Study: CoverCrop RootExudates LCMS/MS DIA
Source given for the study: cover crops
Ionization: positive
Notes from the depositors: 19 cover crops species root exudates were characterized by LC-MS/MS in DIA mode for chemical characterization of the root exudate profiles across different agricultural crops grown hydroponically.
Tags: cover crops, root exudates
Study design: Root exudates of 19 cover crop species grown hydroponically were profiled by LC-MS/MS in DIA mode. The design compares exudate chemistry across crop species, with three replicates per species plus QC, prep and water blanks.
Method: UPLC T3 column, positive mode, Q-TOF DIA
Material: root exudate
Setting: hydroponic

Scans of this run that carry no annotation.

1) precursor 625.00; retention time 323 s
strong (>30%): 89.039 104.050 114.092 116.050 117.058 373.137 563.378 576.410
medium (5-30%): 91.055 160.074

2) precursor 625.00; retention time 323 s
strong (>30%): 89.039 104.050 116.050 117.058 160.069 373.137 563.378 576.410
medium (5-30%): 114.092 257.165

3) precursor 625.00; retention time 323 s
strong (>30%): 89.039 104.050 114.092 116.050 117.058 160.066 175.087 257.166 373.138
medium (5-30%): 430.183

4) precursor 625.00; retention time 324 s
strong (>30%): 89.039 104.050 116.050 117.058 160.065 175.087 257.166 430.184
medium (5-30%): 114.092 180.067

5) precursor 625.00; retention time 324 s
strong (>30%): 117.058 160.065 175.087 257.166
medium (5-30%): 114.092 116.051 180.066 258.168 430.184 451.278

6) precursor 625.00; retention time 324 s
strong (>30%): 160.064 175.087 257.166
medium (5-30%): 114.092 117.058 148.076 242.143 258.169 430.185 451.279

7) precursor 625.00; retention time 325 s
strong (>30%): 160.065 175.087 257.166
medium (5-30%): 114.092 148.076 161.068 242.142 258.169 451.278 494.269

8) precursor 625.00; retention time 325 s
strong (>30%): 160.065 175.087 257.166
medium (5-30%): 114.092 148.076 166.087 180.067 258.169 451.278 494.270

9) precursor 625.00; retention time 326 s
strong (>30%): 114.092 148.076 160.066 166.087 175.087 180.067 226.072 257.165 430.183 494.270

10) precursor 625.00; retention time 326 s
strong (>30%): 114.092 148.076 160.068 166.087 180.067 226.071 257.165 430.185 494.270 494.773

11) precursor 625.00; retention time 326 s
strong (>30%): 114.092 123.081 148.076 160.073 166.087 180.066 226.072 238.160 430.183 494.269

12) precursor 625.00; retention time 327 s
strong (>30%): 114.092 123.081 148.076 160.074 166.087 180.066 207.066 238.160 325.198 494.270
